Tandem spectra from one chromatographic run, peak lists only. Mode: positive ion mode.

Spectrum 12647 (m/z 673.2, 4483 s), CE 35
654.5 100
655.3 92
525.5 48
656.3 46
326.2 39
235.0 35
429.4 34
415.2 32
568.2 31
442.3 30
613.4 25
523.1 24
350.2 24
373.4 23
649.7 23
599.6 20
594.5 19
595.6 18
392.6 18
617.0 18
353.6 18
620.7 17
569.3 17
244.3 16
586.3 16
432.0 16
383.1 15
363.4 15

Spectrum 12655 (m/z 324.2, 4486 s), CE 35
268.1 100

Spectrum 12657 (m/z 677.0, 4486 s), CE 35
658.4 100
514.3 88
356.2 85
649.4 62
631.3 59
603.6 50
617.3 41
269.1 40
383.1 37
654.9 36
239.0 35
577.5 35
283.0 33
530.3 30
364.9 27
423.0 25
641.4 23
597.4 23
640.5 22
618.1 22
659.4 21
255.2 19
353.3 18
646.1 17
495.6 15
588.6 15
486.2 15
605.8 14

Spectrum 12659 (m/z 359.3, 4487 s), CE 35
341.2 100
251.2 11
323.3 10
247.4 5

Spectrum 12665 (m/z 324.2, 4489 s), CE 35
268.1 100

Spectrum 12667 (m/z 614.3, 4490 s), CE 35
596.7 100
592.3 51
551.0 33
415.3 32
597.5 28
452.3 21
523.6 19
279.2 19
568.8 17
351.6 17
578.2 16
274.1 14
221.1 14
481.9 14
500.1 13
342.1 12
421.3 12
205.0 12
570.5 11
461.5 11
572.1 11
439.4 11
281.0 11
512.2 10
307.2 10
546.8 10
209.0 9
229.2 8

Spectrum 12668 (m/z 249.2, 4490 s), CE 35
173.0 100
114.8 29
231.0 23
117.0 17
100.9 7
174.9 7
221.1 7
189.0 5
213.1 4

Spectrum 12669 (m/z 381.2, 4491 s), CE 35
363.2 100
364.2 9
308.3 6
291.1 5

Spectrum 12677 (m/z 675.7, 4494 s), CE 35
513.5 100
657.2 74
613.7 41
640.6 35
514.5 35
631.2 24
527.1 24
220.9 19
584.1 18
545.5 17
639.0 16
486.0 14
353.9 13
599.3 13
492.6 13
485.4 12
425.1 11
643.2 10
489.3 10
368.2 10
558.2 9
629.3 9
473.5 8
594.4 8
557.2 8
337.3 7
397.1 7
468.4 6

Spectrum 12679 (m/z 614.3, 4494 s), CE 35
596.0 100
597.1 99
523.5 47
349.8 32
526.7 32
568.1 30
578.3 27
533.4 26
415.2 25
543.3 21
583.5 21
306.1 20
339.3 17
579.1 17
582.3 16
512.1 16
566.1 15
455.3 15
301.9 14
189.2 14
539.2 13
341.2 13
466.4 13
247.0 11
510.0 9
310.3 9
434.2 9
231.3 8

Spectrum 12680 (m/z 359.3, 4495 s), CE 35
341.2 100
251.1 11
323.3 10
313.3 8
331.1 6

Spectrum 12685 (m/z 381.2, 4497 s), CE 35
363.3 100
308.4 7
321.4 6
323.1 5

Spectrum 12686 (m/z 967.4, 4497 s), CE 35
751.5 100
916.2 77
935.9 74
287.1 57
637.4 42
845.9 35
894.7 33
651.4 24
595.0 23
716.1 23
875.3 21
949.0 18

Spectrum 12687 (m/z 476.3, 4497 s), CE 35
458.2 100
335.2 73
415.2 12
459.3 8
261.3 5

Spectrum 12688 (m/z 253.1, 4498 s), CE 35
236.0 100
151.9 65
151.0 64
206.0 63
253.1 44
218.1 30
239.0 26
226.2 17
146.0 12
176.1 9
208.1 9
198.0 8
129.9 7
129.0 7
153.0 6
188.0 6
103.9 5
212.1 5
190.0 5
162.0 5
194.0 5
238.1 4
180.0 4
163.9 4

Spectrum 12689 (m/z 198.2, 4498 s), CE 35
96.8 100
82.9 99
121.0 48
80.9 47
107.0 44
93.0 41
68.9 38
99.9 37
94.9 37
180.0 33
111.0 31
128.0 28
113.9 24
125.0 22
66.9 18
70.9 17
78.9 16
139.0 15
72.0 15
86.0 13
156.1 13
152.1 13
109.0 13
142.1 12
137.9 12
163.1 12
135.0 12
181.0 10

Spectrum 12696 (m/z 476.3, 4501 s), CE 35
458.2 100
335.3 77
261.1 6
415.4 6
459.3 5

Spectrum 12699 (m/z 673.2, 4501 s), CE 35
654.3 100
655.2 86
643.4 82
523.3 40
615.6 35
584.7 34
568.3 33
551.1 32
464.5 30
627.0 26
595.2 22
270.9 21
391.1 19
641.4 19
506.0 19
489.4 18
204.0 16
282.2 15
367.0 15
583.5 14
370.4 12
462.7 12
663.7 12
540.2 12
569.3 9
625.0 9
235.2 8
424.0 8

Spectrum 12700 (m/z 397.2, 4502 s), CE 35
379.3 100
378.7 20
361.4 7
303.4 6
374.8 5
387.9 5
277.5 4

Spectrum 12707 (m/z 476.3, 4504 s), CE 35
458.2 100
335.2 80
415.3 7
261.1 5

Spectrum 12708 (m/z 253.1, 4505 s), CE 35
236.1 100
151.0 71
206.0 70
152.0 54
218.1 32
253.1 28
239.0 15
226.1 13
235.5 13
176.1 11
146.0 9
128.9 8
208.1 7
188.1 7
210.1 6
238.1 6
167.0 5
194.0 5
129.8 5
172.1 4
211.2 4

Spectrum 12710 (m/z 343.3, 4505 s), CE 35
325.2 100

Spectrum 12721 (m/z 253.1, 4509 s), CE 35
236.1 100
206.0 66
151.0 41
152.0 39
218.0 25
226.2 8
253.1 7
128.8 7
130.0 7
188.0 7
176.0 6
239.1 5
198.1 4
146.0 4

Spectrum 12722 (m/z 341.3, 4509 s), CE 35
323.2 100
135.1 5
324.3 5
247.2 5

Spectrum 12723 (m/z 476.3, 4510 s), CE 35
459.2 100
336.3 66
458.6 16
335.5 16
416.2 8

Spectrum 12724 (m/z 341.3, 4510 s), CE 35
325.2 100
307.2 4

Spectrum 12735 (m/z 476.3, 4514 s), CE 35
459.2 100
336.3 50
335.5 13
416.1 10
262.3 5

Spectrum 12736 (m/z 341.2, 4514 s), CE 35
325.2 100

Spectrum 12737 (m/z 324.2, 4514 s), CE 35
268.1 100

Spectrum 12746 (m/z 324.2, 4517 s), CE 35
268.1 100

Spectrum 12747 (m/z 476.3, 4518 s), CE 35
459.2 100
336.2 65
458.5 7
403.2 5
416.4 4

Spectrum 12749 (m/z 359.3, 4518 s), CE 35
341.2 100
251.2 12
313.2 9
323.1 8
265.2 6
318.1 5
268.8 5
209.0 5

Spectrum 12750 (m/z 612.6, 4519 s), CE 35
595.2 100
594.3 83
569.3 45
507.1 39
466.8 32
580.7 28
300.3 25
552.5 24
249.1 23
439.2 20
287.1 19
186.0 19
492.7 19
577.7 17
305.4 17
381.3 16
372.3 15
535.5 15
544.8 14
255.1 14
374.3 14
531.5 14
518.3 12
596.0 12
568.2 12
567.4 12
497.5 12
565.5 11

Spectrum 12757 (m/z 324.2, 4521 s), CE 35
268.1 100

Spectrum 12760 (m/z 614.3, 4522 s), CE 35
596.4 100
509.6 50
349.4 41
296.4 36
597.2 32
576.4 30
434.3 27
470.0 27
527.5 23
552.6 22
323.1 22
591.4 21
571.9 21
526.5 21
381.2 19
577.1 19
538.4 18
303.3 17
537.1 16
245.3 15
259.2 14
514.2 14
555.2 14
595.2 13
312.7 13
225.4 12
403.3 12
549.6 12

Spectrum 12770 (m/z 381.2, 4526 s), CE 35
363.3 100
364.3 9
308.4 6
346.4 4

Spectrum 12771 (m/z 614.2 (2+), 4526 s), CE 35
596.3 100
569.7 26
597.3 22
479.2 19
551.4 17
523.6 17
580.3 16
578.3 16
554.4 16
501.7 14
251.1 14
297.1 13
536.2 12
281.0 12
579.1 12
357.1 11
309.1 11
398.2 10
380.9 9
377.5 9
225.0 8
470.3 8
570.5 8
282.8 7
355.4 7
553.7 7
314.6 6
330.3 6

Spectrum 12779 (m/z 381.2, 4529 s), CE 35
363.3 100
308.3 8
364.4 5
346.2 5

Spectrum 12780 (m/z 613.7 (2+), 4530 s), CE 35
596.3 100
567.6 61
459.2 31
556.2 28
597.4 28
571.1 27
482.2 27
551.1 27
542.6 26
271.0 26
481.3 26
632.7 26
453.3 22
506.5 22
570.2 21
571.8 21
422.3 20
527.7 20
509.0 20
555.0 19
327.5 19
530.9 19
551.9 16
388.3 14
536.8 14
565.3 14
900.9 14
595.4 13

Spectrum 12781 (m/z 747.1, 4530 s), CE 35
575.1 100
715.2 72
729.4 71
728.4 69
659.6 61
683.9 58
369.5 55
475.3 52
648.9 46
350.9 46
585.4 36
587.9 34
455.3 34
451.2 33
295.3 33
427.5 32
485.2 29
312.3 29
646.9 24
494.9 24
289.5 22
254.2 22
702.5 21
399.2 21
604.5 20
685.1 19
337.2 19
437.5 18

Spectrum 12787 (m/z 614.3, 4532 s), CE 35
596.2 100
575.7 38
482.4 26
602.9 26
569.0 22
374.7 17
434.4 17
426.4 15
412.2 15
349.5 15
326.9 14
302.5 13
504.3 12
209.8 12
351.4 12
483.2 11
369.1 11
308.3 10
463.1 10
513.0 10
509.1 9
417.1 9
237.0 8
398.3 8
577.4 8
282.3 7
372.4 7
450.3 7

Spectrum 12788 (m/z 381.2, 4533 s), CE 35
363.2 100
364.3 7
346.3 5

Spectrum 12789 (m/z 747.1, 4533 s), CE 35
728.4 100
692.6 52
734.5 49
585.3 43
606.0 31
445.6 30
667.1 28
674.4 25
687.4 22
680.2 20
363.1 17
671.9 16
665.1 16
649.3 16
702.2 15
641.4 14
710.9 14
592.0 14
447.5 13
264.2 13
697.4 13
484.0 12
371.4 12
407.2 10
397.1 10
446.5 10
621.0 10
718.3 9

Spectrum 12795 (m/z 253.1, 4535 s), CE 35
236.0 100
206.1 56
151.9 35
151.0 35
218.0 34
239.0 14
145.9 11
226.2 10
252.9 8
207.9 6
198.1 6
190.0 5
130.0 5
167.7 4
188.0 4

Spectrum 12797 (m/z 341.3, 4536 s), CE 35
325.2 100
307.2 4

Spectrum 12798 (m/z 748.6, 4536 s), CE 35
730.3 100
687.1 99
731.3 76
586.5 76
712.4 65
616.9 46
669.4 45
389.1 42
701.8 38
460.2 36
566.3 36
350.3 34
354.3 33
467.4 33
568.1 32
634.2 28
384.5 26
469.9 26
529.6 22
311.1 20
383.7 19
699.2 18
627.2 16
748.8 16
421.1 15
707.7 14
732.9 12
269.1 10

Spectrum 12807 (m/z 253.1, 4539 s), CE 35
236.1 100
206.0 52
152.0 32
151.0 30
218.0 16
226.0 6
239.1 6
176.0 6
145.9 6
208.1 5
253.1 4
210.0 4
188.1 4

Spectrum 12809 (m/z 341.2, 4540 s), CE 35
325.2 100

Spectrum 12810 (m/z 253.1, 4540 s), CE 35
236.0 100
206.1 57
152.0 27
150.9 26
218.1 20
176.2 7
198.0 7
239.0 5
226.1 5
253.1 5
208.0 5

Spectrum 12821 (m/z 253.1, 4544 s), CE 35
236.0 100
150.9 70
152.0 53
206.0 51
253.0 40
218.1 39
239.1 13
226.2 12
175.9 12
145.9 7
238.1 7
168.0 6
162.0 6
172.0 6
188.1 5
194.1 5
200.0 5
210.1 5
180.0 4

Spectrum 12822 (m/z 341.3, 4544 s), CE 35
325.2 100
307.1 5

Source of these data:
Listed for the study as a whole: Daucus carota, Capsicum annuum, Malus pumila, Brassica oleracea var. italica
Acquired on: LTQ-FT (Thermo Fisher Scientific)
This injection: organism: Capsicum annuum; tissue: fruit; isolate: KDRI2022_SE62_KP009
Data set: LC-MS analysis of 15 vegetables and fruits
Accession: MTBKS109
